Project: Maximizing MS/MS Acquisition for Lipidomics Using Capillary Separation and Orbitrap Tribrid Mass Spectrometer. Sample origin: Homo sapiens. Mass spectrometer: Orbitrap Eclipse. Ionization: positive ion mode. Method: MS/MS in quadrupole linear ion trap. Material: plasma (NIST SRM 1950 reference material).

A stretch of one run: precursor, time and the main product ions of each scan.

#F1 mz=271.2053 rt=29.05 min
- major (above 25% of base peak): 57.0401,69.0340,71.0020,83.0800,88.0200,95.0101,142.0871,147.1040,158.9761,173.0411,197.1210,211.1030,228.9660,253.2020

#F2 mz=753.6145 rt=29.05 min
- moderate (5-25%): 81.0100,95.0460,361.1890,362.2061,610.5820,692.5150,692.8170,708.5190
- major (above 25% of base peak): 146.9980,184.0240,568.6000,605.6390,627.6071,751.6270

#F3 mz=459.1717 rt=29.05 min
- moderate (5-25%): 149.9521,166.8870,221.0470,222.0670,240.0530,296.2140,299.0980
- major (above 25% of base peak): 148.9771,158.9620,224.9940,225.9851,239.1320,300.0470,383.2950

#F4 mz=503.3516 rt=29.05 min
- moderate (5-25%): 56.9921,148.9780,165.0540,170.9320,338.9250
- major (above 25% of base peak): 227.1301,279.0540,282.1690,283.1641,299.0700,337.1990,338.1910,419.1281,421.1721

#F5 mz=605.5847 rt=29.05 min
- moderate (5-25%): 111.1451,123.0780,267.3260,299.2970
- major (above 25% of base peak): 69.0991,71.0350,81.0711,83.0950,85.1151,95.0891,97.1291,109.1320,265.2770,570.6400

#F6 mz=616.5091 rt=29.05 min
- moderate (5-25%): 284.2060,356.7661,468.8611
- major (above 25% of base peak): 262.3140,263.1440,267.1640,283.2600,319.0790,323.2710,375.1920,378.2820,384.7340,426.8700,431.2701

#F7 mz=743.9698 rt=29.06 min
- moderate (5-25%): 86.0450,184.9750,354.9431,381.2770,384.3900,428.0150,490.0491,496.8270,579.0851,620.8290,621.2070
- major (above 25% of base peak): 184.0240,511.8181,538.9110

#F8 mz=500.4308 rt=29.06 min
- minor (below 5%): 58.9090,86.0131,150.9820,174.9761,184.8550,202.1511,263.1410,306.3321,444.0530
- moderate (5-25%): 102.0430,203.1310,429.1190,444.4960
- major (above 25% of base peak): 74.0520

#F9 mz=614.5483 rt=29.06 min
- major (above 25% of base peak): 66.9870,68.9771,71.0671,80.9651,93.0770,95.0320,97.0861,107.0460,121.1140,123.0780,307.3530,308.3110,382.7320,424.8430

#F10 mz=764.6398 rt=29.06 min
- minor (below 5%): 146.9230,187.1051,195.0761,282.3380,584.7340,586.6201
- moderate (5-25%): 86.0991,102.0450,186.0410,264.2711,623.5910,705.5140
- major (above 25% of base peak): 184.1160,185.0800

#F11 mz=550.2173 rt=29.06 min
- moderate (5-25%): 221.0310,222.0271,223.0430,225.0020,239.1130,240.1780,241.0511,441.1111,511.0010
- major (above 25% of base peak): 356.7000,384.8130,426.8070,468.8840,497.2010

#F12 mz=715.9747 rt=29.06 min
- moderate (5-25%): 591.9280
- major (above 25% of base peak): 356.7520,384.8841,399.7440,400.7870,426.7900,441.8221,468.9030,483.8810,510.9500,514.8420,543.0100,578.9191,605.9860

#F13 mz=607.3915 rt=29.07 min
- moderate (5-25%): 69.0461,71.0281,81.0051,83.0180,95.0920,96.0850,97.1261,109.1411,239.0840,383.1620
- major (above 25% of base peak): 439.2411,495.2870,551.3630,572.6440

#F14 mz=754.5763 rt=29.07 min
- minor (below 5%): 125.0680,294.3520,307.3690,613.6130
- moderate (5-25%): 185.0211,392.3190
- major (above 25% of base peak): 184.1040,363.3611

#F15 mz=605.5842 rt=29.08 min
- moderate (5-25%): 67.0191,69.0260,81.0161,83.0800,109.1070,111.1050,121.1370,135.0730,266.3040,299.3130,300.2670,347.3610
- major (above 25% of base peak): 95.1141,571.6220

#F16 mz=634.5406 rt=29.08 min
- moderate (5-25%): 121.1400,184.0321,335.2340,384.9470,398.7550,426.7910,469.0791,510.8260,552.9421
- major (above 25% of base peak): 313.3770,337.3510,339.2530,599.5240,634.5420

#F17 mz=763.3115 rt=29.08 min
- minor (below 5%): 86.1080,125.0000,187.0420,746.2780
- moderate (5-25%): 185.0800,186.0950,286.2480
- major (above 25% of base peak): 184.0271

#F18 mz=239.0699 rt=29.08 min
- moderate (5-25%): 67.0110,81.0780,122.9660,133.0161,163.0571,193.1210
- major (above 25% of base peak): 56.9340,72.9461,89.0360,91.0180,95.0191,105.0230,109.1390,221.1080

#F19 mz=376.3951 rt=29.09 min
- major (above 25% of base peak): 56.9390,71.0390,83.0080,94.9780,97.1040,121.0160,123.0891,135.0290,147.0670,161.0030,175.0491,188.9491,294.2190,341.2620

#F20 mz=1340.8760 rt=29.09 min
- moderate (5-25%): 126.0080,204.0450,264.7420,266.2701,613.7390,614.6221,630.4460,631.5920,633.7380,706.3430,956.7900
- major (above 25% of base peak): 264.1780,265.2750,632.5980

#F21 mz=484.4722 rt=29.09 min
- moderate (5-25%): 71.0831,102.0920,123.0411
- major (above 25% of base peak): 66.9550,85.0790,94.9581,113.0981,131.0221,133.1121,201.9191,356.7291,357.3400,372.7050,400.9170

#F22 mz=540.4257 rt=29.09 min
- minor (below 5%): 80.9330,83.0691,133.1150,334.7341,366.2100,426.4210,439.9021
- moderate (5-25%): 283.2350,284.2980,284.8340,301.0570,302.0451,522.3571
- major (above 25% of base peak): 340.3040

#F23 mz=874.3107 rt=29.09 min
- minor (below 5%): 125.0311,315.9620
- moderate (5-25%): 185.0950
- major (above 25% of base peak): 184.0390,314.3280,315.3030

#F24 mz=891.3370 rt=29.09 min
- minor (below 5%): 95.0631,185.0801,355.0860,504.3391,773.3411,807.9990
- moderate (5-25%): 316.0740,624.6710,748.5710,875.7300
- major (above 25% of base peak): 184.0701,314.3070,315.3311,875.3400

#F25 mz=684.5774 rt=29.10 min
- minor (below 5%): 109.0250,123.1340,299.1220,397.2841
- moderate (5-25%): 66.9380,85.1011,95.0641,113.0020,225.2540,358.9700,439.2501
- major (above 25% of base peak): 411.3070,425.3460,537.5680

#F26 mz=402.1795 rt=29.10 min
- moderate (5-25%): 149.0900,167.9420,314.1060
- major (above 25% of base peak): 99.1000,100.0960,171.1120,221.0231,222.1060,225.0081,226.0571,239.0211,240.0890,296.0620,300.0370

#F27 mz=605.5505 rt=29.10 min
- moderate (5-25%): 67.0861,71.0350,81.0591,85.0670,97.1021,109.0891,121.1340,135.0901,265.2831,299.3250,300.2720,346.2820,347.3311
- major (above 25% of base peak): 571.6460

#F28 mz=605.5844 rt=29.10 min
- moderate (5-25%): 69.1030,70.9960,81.0571,83.0400,95.0670,97.0930,109.1051,299.2420,300.2491,347.3481,439.2921,551.3660
- major (above 25% of base peak): 495.2761,572.5620

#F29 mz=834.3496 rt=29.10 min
- minor (below 5%): 125.0800,146.9951,314.3170,629.6630,650.6880,651.2241
- moderate (5-25%): 86.0551,775.6230
- major (above 25% of base peak): 183.9680,651.6740

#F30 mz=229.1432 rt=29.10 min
- moderate (5-25%): 54.9680,57.0090,83.0931,88.0850,95.1330,99.0810,105.0551,108.0260,109.0780,115.0570,151.0630,173.0061
- major (above 25% of base peak): 69.0261,100.1341

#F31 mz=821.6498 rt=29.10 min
- minor (below 5%): 71.0241,125.0030,146.9680,639.1741
- moderate (5-25%): 86.0820,185.0710
- major (above 25% of base peak): 184.0311,638.6021,762.6480

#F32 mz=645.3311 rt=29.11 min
- moderate (5-25%): 73.0191,80.9870,160.0830,263.1290,264.3181,405.2040,407.0880,464.0760,610.6221
- major (above 25% of base peak): 159.1301,262.2451,408.0920,546.2360,628.3961

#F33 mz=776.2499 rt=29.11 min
- moderate (5-25%): 86.0721,146.9731,225.0831,299.0230,314.3470,385.2971,510.8531,571.6030,593.5770,716.1630,717.6281
- major (above 25% of base peak): 184.0370,315.3420,316.3411

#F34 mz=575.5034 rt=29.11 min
- moderate (5-25%): 66.9580,69.1000,70.9930,81.0220,85.1190,95.0720,97.0781,109.0581,121.1450,123.0890,137.1470,263.2900,519.2740
- major (above 25% of base peak): 575.5110

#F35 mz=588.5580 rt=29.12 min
- minor (below 5%): 69.0920,85.0780,97.0891,121.0701,135.1221,225.0090,254.2420
- moderate (5-25%): 71.0330,81.0050,109.1350,272.3170
- major (above 25% of base peak): 299.3061,346.2981,570.6030

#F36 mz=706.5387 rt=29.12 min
- minor (below 5%): 86.1101,124.9550,186.0970
- moderate (5-25%): 185.0201,706.5430
- major (above 25% of base peak): 184.0401

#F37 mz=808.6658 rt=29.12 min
- minor (below 5%): 125.0591,185.0621,624.6140
- moderate (5-25%): 146.9740,262.3040,603.6100,625.6420,749.6370
- major (above 25% of base peak): 184.1631

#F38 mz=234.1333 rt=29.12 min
- moderate (5-25%): 54.9870,57.0311,70.9450,83.1050,89.0220,93.0640,99.0310,100.9960,128.9400,199.0770
- major (above 25% of base peak): 110.9960,155.0491,173.0650,217.1160

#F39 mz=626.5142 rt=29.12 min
- moderate (5-25%): 166.9570,221.0780,223.0630,225.0740,227.0620,239.1240,241.0150,250.2881,280.2810,295.0770,297.2440,299.1021,608.6210
- major (above 25% of base peak): 262.2420

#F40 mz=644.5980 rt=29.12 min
- minor (below 5%): 71.0350,82.9940,89.1120,96.8870,109.1460,121.0781,133.0170,264.2551,608.6340
- moderate (5-25%): 184.0020,250.2281,280.2590,626.6100
- major (above 25% of base peak): 262.2921

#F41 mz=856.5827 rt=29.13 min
- minor (below 5%): 95.0120,115.0420,159.1200,469.1050,502.3551,506.3000,674.1801
- moderate (5-25%): 86.0851,146.9321,185.1221,651.5450,797.5671
- major (above 25% of base peak): 184.0230,673.5811

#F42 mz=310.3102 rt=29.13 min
- moderate (5-25%): 60.0030,68.9830,81.0330,94.9851,111.1271,122.9970,135.0921,275.1310
- major (above 25% of base peak): 56.9450,58.9781,83.0680,97.0550,101.1300,265.1760

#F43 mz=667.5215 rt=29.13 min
- minor (below 5%): 73.9710,96.9700,358.9400,385.4250,498.1780,498.5550,537.4410
- moderate (5-25%): 499.0710,499.4120,543.5510,555.9791,612.1230
- major (above 25% of base peak): 555.4280,611.4901

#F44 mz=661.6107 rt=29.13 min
- moderate (5-25%): 340.3200,383.7770,411.8040,426.7830,427.1710,468.7500,524.9010,605.4310
- major (above 25% of base peak): 73.9991,453.7950,495.9650,510.8300,537.9171,620.0131

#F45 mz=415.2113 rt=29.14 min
- minor (below 5%): 71.0450,72.9800,85.0830,91.0260,111.0990,129.0150,134.9671,151.1660,202.2510,216.1231
- moderate (5-25%): 345.7110,346.0341
- major (above 25% of base peak): 119.1510,120.0691

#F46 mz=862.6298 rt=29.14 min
- minor (below 5%): 162.8800,185.0980,205.0510,328.4000,502.5580,520.4301,520.8320
- moderate (5-25%): 86.1080,146.9990,264.3190,657.6210
- major (above 25% of base peak): 184.0970,679.5690,803.5681

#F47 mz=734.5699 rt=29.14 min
- minor (below 5%): 86.0830,125.0170,439.2760,495.8710,607.8260,612.5710,663.8831
- moderate (5-25%): 186.0530,495.3210,551.2660,607.3980,663.4620
- major (above 25% of base peak): 184.0580,185.0860

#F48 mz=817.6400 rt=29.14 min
- minor (below 5%): 86.0471,146.9650,187.0610,612.5380,634.5840,757.4971
- moderate (5-25%): 186.0320,758.5811,817.6480
- major (above 25% of base peak): 184.0670,185.0630

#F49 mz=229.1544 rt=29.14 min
- minor (below 5%): 111.0981,150.9940,173.0470,187.1441
- moderate (5-25%): 54.9830,57.0120,73.0021,83.0451,88.0230,95.1280,114.0691,115.1090
- major (above 25% of base peak): 68.9541,100.1401

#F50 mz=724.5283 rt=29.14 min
- moderate (5-25%): 81.0210,107.0630,129.0531,184.1411,203.2500,269.2240,364.3580,541.5480,578.4340,599.4350,600.8330
- major (above 25% of base peak): 146.9830,361.3050,600.5161

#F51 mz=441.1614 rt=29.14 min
- moderate (5-25%): 95.0700,97.1271,109.0370,153.1511,158.9760,181.0650,265.2700,341.3110,357.0150,370.7540,381.2910,385.1471
- major (above 25% of base peak): 99.0831,352.0630

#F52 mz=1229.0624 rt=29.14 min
- moderate (5-25%): 264.2860,354.8640,491.3100,562.8650,624.3930,640.1980,641.9790,650.4550,747.4100,833.6820,1033.7090
- major (above 25% of base peak): 184.1360,504.7810,641.5730

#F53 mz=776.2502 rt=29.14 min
- moderate (5-25%): 146.9400,239.0920,718.0991,719.4910
- major (above 25% of base peak): 184.0280,225.0180,227.0180,299.0150,387.2201,392.3490,512.9080,595.4401,637.4940,761.3931

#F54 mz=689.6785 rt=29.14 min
- minor (below 5%): 81.0880,84.9770,86.0780,480.1750,521.2260,521.6230,537.7801,559.4930,577.2770,633.5080
- major (above 25% of base peak): 184.0130

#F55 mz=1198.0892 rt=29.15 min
- moderate (5-25%): 146.8650,184.1280,445.0911,553.0830,571.5160,611.1591,613.2911,689.1580,746.5220,796.5710,822.1661
- major (above 25% of base peak): 610.5500,611.5560,612.4940

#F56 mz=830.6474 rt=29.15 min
- minor (below 5%): 186.1060,632.6780,647.1580,650.3790,668.6580
- moderate (5-25%): 86.1021,146.9460,185.1040,570.5800,625.6100,650.7800
- major (above 25% of base peak): 184.0440,647.5731,771.5110

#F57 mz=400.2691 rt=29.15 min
- moderate (5-25%): 103.0961,129.0780
- major (above 25% of base peak): 56.9820,70.9971,88.1211,100.9410,111.0250,199.0630,221.1691,239.2080,249.1990,267.1310,277.2271,295.1741

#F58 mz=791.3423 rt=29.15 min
- minor (below 5%): 86.0621,185.9880,262.2330,263.2531,264.2510,314.9390,609.5460,651.5990,733.5471
- moderate (5-25%): 184.9861,775.3920
- major (above 25% of base peak): 184.1301,314.3361,315.3441

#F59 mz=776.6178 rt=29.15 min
- minor (below 5%): 317.2900
- moderate (5-25%): 86.0530,146.9660,185.0740,316.3470,385.2550,572.6630,592.4680,593.5240,653.6780,718.5360,760.3090
- major (above 25% of base peak): 184.0520,594.6330

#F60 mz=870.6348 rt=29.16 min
- minor (below 5%): 81.0581,109.0830,457.3640,665.9940,687.9841,688.3440,812.2730
- moderate (5-25%): 86.1011,147.0270,184.0730,665.5671,870.6321
- major (above 25% of base peak): 687.5900,811.6331
